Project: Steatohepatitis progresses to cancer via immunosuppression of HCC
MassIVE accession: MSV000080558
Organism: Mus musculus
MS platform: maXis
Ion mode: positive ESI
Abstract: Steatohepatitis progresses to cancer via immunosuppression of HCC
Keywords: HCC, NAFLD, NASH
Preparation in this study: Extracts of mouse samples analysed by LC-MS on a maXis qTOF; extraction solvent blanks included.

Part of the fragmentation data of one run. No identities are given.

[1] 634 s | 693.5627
m/z, abundance
693.563, 100
691.510, 13
691.465, 6
691.418, 8
690.459, 5
618.678, 3
551.499, 3
411.203, 4
354.264, 5
353.259, 5

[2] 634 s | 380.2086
m/z, abundance
359.192, 34
358.192, 23
357.190, 100
341.178, 33
339.185, 47
203.023, 26
199.022, 16
189.004, 21
153.020, 23
145.012, 17

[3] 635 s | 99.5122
m/z, abundance
98.003, 29
97.009, 100
89.001, 71
88.005, 37

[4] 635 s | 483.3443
m/z, abundance
483.343, 100
481.393, 4
481.357, 7
481.199, 3
467.333, 3
466.359, 3
311.258, 3
279.163, 3
239.952, 3
128.071, 2

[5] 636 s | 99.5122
m/z, abundance
98.007, 39
97.010, 100
92.952, 22
88.004, 24
87.004, 24

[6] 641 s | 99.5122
m/z, abundance
97.009, 100
93.957, 32
88.005, 90
76.933, 27

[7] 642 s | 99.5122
m/z, abundance
99.513, 41
98.006, 23
97.509, 23
97.010, 100
90.507, 18
88.004, 50

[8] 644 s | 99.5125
m/z, abundance
97.999, 43
97.010, 47
91.005, 42
88.004, 100

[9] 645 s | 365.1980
m/z, abundance
365.197, 100
363.248, 12
332.230, 11
203.024, 15
184.981, 15
174.993, 10
170.997, 12
169.019, 14
157.014, 13
131.001, 13

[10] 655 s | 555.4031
m/z, abundance
555.405, 100
374.114, 7
371.109, 8
259.136, 8
243.207, 8
241.156, 7
182.970, 7
169.132, 8
149.130, 8
95.089, 7

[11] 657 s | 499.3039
m/z, abundance
499.303, 100
497.406, 18
497.359, 20
494.323, 12
485.394, 14
468.123, 14
465.235, 13
313.257, 12
261.014, 12
121.068, 12

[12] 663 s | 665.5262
m/z, abundance
665.522, 23
663.558, 8
663.454, 16
662.542, 8
662.489, 7
525.505, 54
524.504, 100
312.282, 7
300.262, 7
294.276, 7

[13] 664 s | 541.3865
m/z, abundance
541.386, 100
539.851, 11
539.413, 7
539.369, 12
539.335, 19
290.177, 7
264.271, 8
263.163, 13
193.053, 7
142.029, 7

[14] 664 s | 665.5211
m/z, abundance
665.529, 57
663.446, 41
663.371, 14
662.523, 23
662.472, 29
662.414, 18
525.509, 61
524.508, 100
523.466, 18
299.267, 15

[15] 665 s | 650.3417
m/z, abundance
650.338, 100
647.479, 14
647.436, 21
381.027, 16
366.138, 40
278.999, 22
264.266, 26
204.087, 37
186.076, 37
126.053, 15

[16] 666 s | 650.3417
m/z, abundance
650.341, 88
648.431, 49
383.023, 24
366.142, 100
264.264, 26
204.087, 54
186.076, 78
168.070, 22
144.064, 40
138.056, 45

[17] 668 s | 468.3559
m/z, abundance
468.355, 100
466.364, 5
457.116, 4
451.358, 3
409.268, 3
283.117, 3
237.113, 4
184.886, 4
151.127, 3
131.085, 3

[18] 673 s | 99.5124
m/z, abundance
98.009, 21
97.985, 29
97.011, 100
88.007, 16
78.999, 21

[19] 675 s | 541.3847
m/z, abundance
541.390, 100
539.404, 7
539.355, 13
538.425, 4
501.349, 4
348.262, 5
314.743, 5
262.153, 10
259.160, 5
217.207, 5

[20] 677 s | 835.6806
m/z, abundance
575.484, 5
523.361, 6
522.365, 38
521.357, 100
481.348, 5
480.354, 11
479.353, 11
462.337, 9
461.339, 37
337.307, 11

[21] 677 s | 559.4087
m/z, abundance
559.417, 98
557.453, 34
557.411, 26
557.371, 24
556.402, 25
440.362, 23
439.351, 100
201.160, 25
199.145, 21
109.102, 22

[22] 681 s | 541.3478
m/z, abundance
541.352, 100
539.387, 4
538.342, 3
493.686, 3
486.281, 3
485.290, 4
451.395, 3
332.358, 4
279.195, 3
265.185, 3

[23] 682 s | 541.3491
m/z, abundance
541.348, 100
539.430, 4
539.398, 4
539.326, 7
524.910, 4
410.382, 4
300.286, 3
283.281, 4
213.105, 3
163.074, 5

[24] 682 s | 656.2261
m/z, abundance
656.224, 100
653.493, 62
653.428, 53
652.866, 48
641.516, 29
641.466, 51
371.105, 29
337.176, 30
223.063, 34
101.070, 36

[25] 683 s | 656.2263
m/z, abundance
654.439, 100
653.497, 67
653.439, 74
653.315, 62
621.450, 92
620.427, 73
579.804, 64
373.081, 68
366.297, 82
361.239, 56

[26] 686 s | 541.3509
m/z, abundance
541.352, 100
539.383, 4
539.354, 4
485.288, 3
265.271, 3
264.268, 12
235.084, 3
234.085, 18
204.089, 6
138.053, 4

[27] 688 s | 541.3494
m/z, abundance
541.350, 100
539.338, 2
538.392, 2
536.505, 3
235.091, 3
234.087, 11
217.082, 2
204.084, 3
175.077, 2
138.054, 2

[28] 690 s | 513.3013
m/z, abundance
513.300, 100
511.335, 9
469.262, 4
412.376, 8
255.055, 4
247.157, 5
232.073, 4
202.093, 6
177.127, 4
142.025, 5

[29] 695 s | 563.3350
m/z, abundance
563.334, 100
561.488, 17
561.413, 6
560.467, 8
549.544, 10
548.540, 30
547.458, 5
543.482, 6
282.274, 5
264.266, 42

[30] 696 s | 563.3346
m/z, abundance
563.334, 100
561.490, 58
560.475, 10
549.550, 18
548.541, 65
284.294, 8
282.275, 14
265.271, 27
264.268, 63
252.274, 8
